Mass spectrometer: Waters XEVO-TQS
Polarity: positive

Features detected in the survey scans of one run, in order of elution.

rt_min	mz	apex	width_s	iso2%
1.65	227.303	1.4e7	20	-
1.65	226.854	1.3e7	20	-
1.65	226.982	1.3e7	20	-
1.65	227.495	1.1e7	22	-
1.65	87.188	6.2e6	51	-
1.65	114.213	5.2e6	43	-
1.65	121.642	4.0e6	31	-
1.65	221.155	3.3e6	33	-
1.68	283.203	1.8e7	10	-
1.68	283.139	1.8e7	8	-
1.68	283.075	1.5e7	12	-
1.68	283.011	1.5e7	10	-
1.68	283.395	1.4e7	8	-
1.68	283.331	1.3e7	10	-
1.68	283.267	1.1e7	8	-
1.68	283.523	9.9e6	8	-
1.68	194.901	8.7e6	14	-
1.68	111.203	8.6e6	45	-
1.68	195.157	7.9e6	20	-
1.68	283.651	7.9e6	16	-
1.68	195.029	7.8e6	20	-
1.68	283.587	7.7e6	10	-
1.68	194.837	7.5e6	14	-
1.68	195.221	6.7e6	33	-
1.68	194.645	6.3e6	20	-
1.68	194.709	6.2e6	27	-
1.68	322.902	5.3e6	18	-
1.68	73.675	4.3e6	20	-
1.68	283.779	4.0e6	12	-
1.68	190.034	3.7e6	31	-
1.72	195.285	8.7e6	20	-
1.72	194.965	8.5e6	18	-
1.72	195.093	7.9e6	22	-
1.72	194.773	7.7e6	18	-
1.72	195.349	6.9e6	14	-
1.72	195.413	6.6e6	24	-
1.72	195.477	5.7e6	14	-
1.72	112.100	5.3e6	24	-
1.72	195.541	4.2e6	16	-
1.72	85.075	3.7e6	18	-
1.72	195.605	3.4e6	12	-
1.75	147.322	8.9e7	73	-
1.75	146.553	8.7e7	75	-
1.75	146.489	7.3e7	77	-
1.75	147.386	7.2e7	20	-
1.75	146.425	4.5e7	67	-
1.75	144.376	4.2e7	65	-
1.75	146.361	2.7e7	45	-
1.75	145.593	2.0e7	20	-
1.75	146.105	1.8e7	77	-
1.75	145.913	1.6e7	100	-
1.75	145.785	1.5e7	77	-
1.75	144.184	1.2e7	22	-
1.75	147.578	1.1e7	27	-
1.75	147.834	8.7e6	71	-
1.75	147.642	8.6e6	39	-
1.75	125.933	8.5e6	14	-
1.75	111.267	7.5e6	51	-
1.75	110.819	7.5e6	51	-
1.75	148.346	5.9e6	27	-
1.75	126.061	5.9e6	37	-
1.75	113.957	5.8e6	55	-
1.75	170.951	5.4e6	35	-
1.75	113.317	5.3e6	20	-
1.75	128.238	5.2e6	49	-
1.75	128.430	5.1e6	16	-
1.75	127.854	5.0e6	16	-
1.75	87.892	5.0e6	84	-
1.75	128.110	4.9e6	39	-
1.75	113.189	4.9e6	39	-
1.75	127.790	4.9e6	18	-
1.75	125.805	4.8e6	29	-
1.75	142.967	4.6e6	14	-
1.75	88.149	4.5e6	86	-
1.75	111.972	4.4e6	12	-
1.75	171.400	4.4e6	51	-
1.75	166.789	4.3e6	16	-
1.75	113.061	4.1e6	35	-
1.75	278.337	3.8e6	18	-
1.75	112.420	3.7e6	10	-
1.75	170.759	3.6e6	92	-
1.75	112.804	3.6e6	14	-
1.75	171.528	3.4e6	14	-
1.75	113.253	3.2e6	18	-
1.78	145.529	3.9e7	18	-
1.78	145.657	1.9e7	57	-
1.78	145.849	1.7e7	96	-
1.78	144.248	1.5e7	20	-
1.78	238.316	1.2e7	27	-
1.78	147.706	9.7e6	45	-
1.78	148.090	8.2e6	80	-
1.78	147.770	8.2e6	71	-
1.78	128.174	7.0e6	27	-
1.78	111.396	5.8e6	39	-
1.78	177.099	5.0e6	12	-
1.78	158.144	4.3e6	22	-
1.78	167.173	4.3e6	12	-
1.78	84.946	4.3e6	27	-
1.78	122.346	3.9e6	12	-
1.78	149.371	3.8e6	24	-
1.78	238.508	3.7e6	18	-
1.78	100.445	3.7e6	20	-
1.78	190.226	3.6e6	33	-
1.78	84.370	3.5e6	16	-
1.78	176.843	3.3e6	14	-
1.78	167.045	3.3e6	22	-
1.78	188.113	3.2e6	29	-
1.82	344.223	3.4e7	6	-
1.82	344.159	3.0e7	8	-
1.82	344.351	2.7e7	6	-
1.82	344.287	2.6e7	10	-
1.82	343.839	2.6e7	10	-
1.82	344.095	2.5e7	6	-
1.82	344.543	2.2e7	6	-
1.82	327.320	2.0e7	8	-
1.82	327.192	2.0e7	6	-
1.82	326.936	2.0e7	8	-
1.82	326.871	1.8e7	12	-
1.82	326.807	1.7e7	10	-
1.82	327.128	1.6e7	14	-
1.82	327.064	1.6e7	10	-
1.82	326.743	1.6e7	8	-
1.82	327.448	1.6e7	8	-
1.82	327.000	1.5e7	8	-
1.82	327.384	1.5e7	6	-
1.82	327.256	1.3e7	12	-
1.82	326.679	1.0e7	12	-
1.82	148.282	7.7e6	63	-
1.82	148.218	7.5e6	88	-
1.82	126.125	7.5e6	43	-
1.82	147.898	7.4e6	75	-
1.82	128.046	7.1e6	10	-
1.82	126.189	6.4e6	45	-
1.82	128.302	6.2e6	16	-
1.82	194.581	5.3e6	16	-
1.82	88.213	4.7e6	12	-
1.82	124.139	4.4e6	16	-
1.82	166.981	4.4e6	22	-
1.82	85.203	4.3e6	12	-
1.82	121.706	4.2e6	49	-
1.82	127.726	4.1e6	39	-
1.82	87.828	4.0e6	24	-
1.82	160.642	3.5e6	14	-
1.82	88.341	3.5e6	14	-
1.82	122.026	3.5e6	43	-
1.82	178.636	3.5e6	10	-
1.82	199.255	3.4e6	29	-
1.82	123.883	3.2e6	16	-
1.85	145.465	8.2e7	20	-
1.85	147.450	4.2e7	20	-
1.85	146.297	2.6e7	27	-
1.85	147.514	2.5e7	16	-
1.85	144.312	2.3e7	29	-
1.85	146.233	2.1e7	65	-
1.85	146.169	2.0e7	47	-
1.85	145.977	1.7e7	73	-
1.85	145.721	1.7e7	69	-
1.85	144.120	8.9e6	18	-
1.85	148.154	8.7e6	69	-
1.85	148.026	8.7e6	90	-
1.85	144.056	8.1e6	20	-
1.85	143.992	5.9e6	43	-
1.85	194.453	4.9e6	20	-
1.85	148.474	4.6e6	14	-
1.85	148.410	4.3e6	45	-
1.85	194.133	3.3e6	8	-
1.89	146.041	1.9e7	63	-
1.89	147.962	8.4e6	102	-
1.89	88.277	4.2e6	18	-
1.89	176.907	3.7e6	43	-
1.92	192.083	4.1e6	12	-
1.95	370.987	1.5e7	6	-
1.95	371.051	1.3e7	6	-
1.95	192.276	4.3e6	16	-
1.95	283.395	3.6e6	12	-
1.95	281.090	3.3e6	10	-
1.99	198.935	3.6e6	20	-
2.02	221.924	3.3e6	22	-
2.06	111.139	5.5e6	12	-
2.06	130.223	3.6e6	8	-
2.06	222.052	3.3e6	29	-
2.06	293.576	3.3e6	10	-
2.06	194.837	3.0e6	16	-
2.06	283.139	2.7e6	31	-
2.09	432.196	2.6e7	6	-
2.09	432.260	2.5e7	6	-
2.09	432.132	2.4e7	6	-
2.09	431.940	2.4e7	6	-
2.09	432.004	2.3e7	8	-
2.09	432.068	2.3e7	6	-
2.09	432.324	2.1e7	12	-
2.09	432.452	2.0e7	6	-
2.09	431.876	1.9e7	6	-
2.09	432.644	1.6e7	6	-
2.09	431.812	1.4e7	6	-
2.09	129.903	6.3e6	14	-
2.09	130.351	5.0e6	14	-
2.09	130.287	5.0e6	29	-
2.09	193.812	4.2e6	29	-
2.09	193.941	4.1e6	33	-
2.09	110.883	3.8e6	14	-
2.09	194.069	3.8e6	37	-
2.09	238.957	3.6e6	29	-
2.09	198.999	2.5e6	12	-
2.12	278.401	3.1e6	16	-
2.16	238.252	1.0e7	110	-
2.16	234.923	6.1e6	104	-
2.16	110.691	3.7e6	14	-
2.16	221.219	2.8e6	8	-
2.19	476.245	2.9e7	6	-
2.19	476.565	2.5e7	6	-
2.19	239.085	4.3e6	8	-
2.19	239.277	4.0e6	12	-
2.19	283.715	3.7e6	22	-
2.19	324.246	3.7e6	27	-
2.19	224.165	2.5e6	20	-
2.23	181.197	5.3e6	80	-
2.23	238.829	4.2e6	16	-
2.23	181.325	4.1e6	69	-
2.23	148.474	3.9e6	33	-
2.23	238.701	3.1e6	14	-
2.23	322.261	3.0e6	8	-
2.26	235.371	2.8e7	53	-
2.26	233.386	2.3e7	57	-
2.26	148.794	9.2e6	12	-
2.26	148.730	8.9e6	14	-
2.26	149.179	8.7e6	18	-
2.26	148.923	8.6e6	14	-
2.26	149.115	8.4e6	14	-
2.26	148.859	8.4e6	14	-
2.26	149.051	8.0e6	16	-
2.26	149.307	6.4e6	29	-
2.26	149.435	4.8e6	14	-
2.26	178.508	3.8e6	24	-
2.26	181.453	3.7e6	14	-
2.26	217.377	3.3e6	14	-
2.29	520.101	2.3e7	6	-
2.29	520.357	2.0e7	6	-
2.29	235.179	8.3e6	61	-
2.29	148.987	8.2e6	24	-
2.29	149.243	8.1e6	16	-
2.29	148.666	7.8e6	10	-
2.29	325.271	7.7e6	71	-
2.29	148.538	7.4e6	18	-
2.29	171.784	5.7e6	14	-
2.29	149.371	5.5e6	24	-
2.29	172.040	5.2e6	14	-
2.29	216.993	5.0e6	24	-
2.29	217.249	4.9e6	29	-
2.29	217.121	4.7e6	49	-
2.29	217.057	4.7e6	27	-
2.29	171.976	4.7e6	20	-
2.29	171.912	4.6e6	12	-
2.29	239.149	4.4e6	37	-
2.29	180.813	4.1e6	61	-
2.29	216.737	4.1e6	27	-
2.29	326.295	3.9e6	45	-
2.29	325.463	3.3e6	71	-
2.33	233.322	1.0e7	41	-
2.33	217.185	5.4e6	24	-
2.33	172.168	5.2e6	18	-
2.33	216.929	4.8e6	22	-
2.33	180.621	4.1e6	51	-
2.33	181.389	3.8e6	43	-
2.33	327.448	3.8e6	14	-
2.33	281.282	3.6e6	43	-
2.33	216.865	3.1e6	18	-
2.33	198.999	3.1e6	12	-
2.33	217.441	3.0e6	18	-
2.33	223.140	2.7e6	20	-
2.36	453.068	3.4e7	12	-
2.36	453.452	3.2e7	12	-
2.36	452.940	3.2e7	12	-
2.36	453.260	3.2e7	12	-
2.36	453.388	3.2e7	12	-
2.36	453.132	3.0e7	12	-
2.36	453.324	3.0e7	12	-
2.36	453.580	2.9e7	12	-
2.36	453.004	2.8e7	12	-
2.36	453.196	2.7e7	12	-
2.36	452.876	2.6e7	12	-
2.36	453.516	2.3e7	12	-
2.36	452.812	2.0e7	6	-
2.36	453.773	1.9e7	12	-
2.36	322.582	9.6e6	59	-
2.36	322.902	9.2e6	80	-
2.36	323.094	8.7e6	55	-
2.36	323.222	8.6e6	31	-
2.36	322.453	7.2e6	37	-
2.36	323.350	6.1e6	82	-
2.36	199.127	4.1e6	20	-
2.36	170.823	3.3e6	37	-
2.36	216.801	3.1e6	18	-
2.36	344.223	3.0e6	18	-
2.36	149.947	2.7e6	18	-
2.40	324.438	1.0e7	39	-
2.40	322.966	1.0e7	65	-
2.40	322.646	8.9e6	53	-
2.40	322.774	8.9e6	63	-
2.40	324.374	8.5e6	59	-
2.40	322.325	5.7e6	102	-
2.40	326.423	5.5e6	96	-
2.40	326.487	5.5e6	71	-
2.40	88.020	4.8e6	18	-
2.40	323.414	4.5e6	22	-
2.40	217.313	3.3e6	18	-
2.40	293.640	3.2e6	22	-
2.40	199.448	3.0e6	27	-
2.40	283.011	2.7e6	31	-
2.43	324.502	9.2e6	88	-
2.43	181.005	4.7e6	77	-
2.43	281.026	4.3e6	35	-
2.43	199.319	3.7e6	84	-
2.46	226.662	7.5e6	8	-
2.46	180.685	5.2e6	51	-
2.46	281.154	3.0e6	20	-
2.50	227.495	6.8e6	10	-
2.50	227.559	3.3e6	24	-
2.50	193.876	2.6e6	24	-
2.53	180.877	4.3e6	84	-
2.53	294.536	4.1e6	37	-
2.53	181.261	3.8e6	53	-
2.53	161.282	3.5e6	61	-
2.53	238.893	3.5e6	35	-
2.53	199.255	3.3e6	16	-
2.53	195.285	3.2e6	29	-
2.53	199.063	3.2e6	57	-
2.53	194.837	3.0e6	39	-
2.53	198.935	3.0e6	55	-
2.53	173.065	2.6e6	20	-
2.60	181.133	4.9e6	61	-
2.60	310.928	3.6e6	33	-
2.60	219.298	3.6e6	27	-
2.60	176.907	3.5e6	53	-
2.60	311.120	2.9e6	37	-
2.60	179.212	2.8e6	20	-
2.60	178.764	2.6e6	12	-
2.63	180.941	6.2e6	59	-
2.63	181.069	5.7e6	20	-
2.63	180.749	5.0e6	39	-
2.63	295.625	4.2e6	39	-
2.63	219.042	3.0e6	16	-
2.63	311.248	3.0e6	31	-
2.67	234.538	8.1e6	47	-
2.67	160.962	5.1e6	67	-
2.67	181.453	4.7e6	14	-
2.67	177.355	3.3e6	8	-
2.67	239.021	3.2e6	43	-
2.67	323.478	2.8e6	22	-
2.70	177.035	4.9e6	41	-
2.70	160.642	4.0e6	20	-
2.70	293.576	4.0e6	27	-
2.70	88.341	3.9e6	24	-
2.70	176.971	3.2e6	37	-
2.70	157.952	2.5e6	12	-
2.74	131.248	7.3e6	12	-
2.74	130.928	5.9e6	20	-
2.74	144.056	5.6e6	12	-
2.74	88.277	4.7e6	98	-
2.74	158.080	4.3e6	27	-
2.74	130.672	4.3e6	27	-
2.74	178.572	3.8e6	47	-
2.74	239.085	3.7e6	29	-
2.74	148.538	3.5e6	16	-
2.74	160.706	3.4e6	20	-
2.74	114.213	3.4e6	10	-
2.74	88.405	3.3e6	12	-
2.74	113.957	3.2e6	31	-
2.74	278.337	3.2e6	18	-
2.74	280.834	3.1e6	51	-
2.74	158.144	2.9e6	20	-
2.74	199.127	2.8e6	59	-
2.74	138.869	2.8e6	20	-
2.74	194.645	2.7e6	20	-
2.74	157.888	2.7e6	24	-
2.74	311.376	2.5e6	22	-
2.77	128.814	4.4e6	27	-
2.77	73.611	3.7e6	16	-
2.77	167.237	3.3e6	24	-
2.77	238.508	3.3e6	29	-
2.77	114.021	3.2e6	16	-
2.77	87.764	3.2e6	45	-
2.77	114.085	3.1e6	59	-
2.77	176.843	2.8e6	22	-
2.77	221.732	2.7e6	31	-
2.77	179.084	2.6e6	14	-
2.77	150.011	2.3e6	16	-
2.80	111.075	6.1e6	18	-
2.80	326.359	5.3e6	63	-
2.80	327.384	4.9e6	69	-
2.80	198.999	4.1e6	120	-
2.80	177.099	4.1e6	18	-
2.80	74.443	3.9e6	18	-
2.80	114.149	3.7e6	20	-
2.80	150.203	3.6e6	12	-
2.80	148.410	3.4e6	8	-
2.80	113.765	3.4e6	20	-
2.80	194.069	3.3e6	67	-
2.80	170.695	3.0e6	14	-
2.80	177.291	3.0e6	27	-
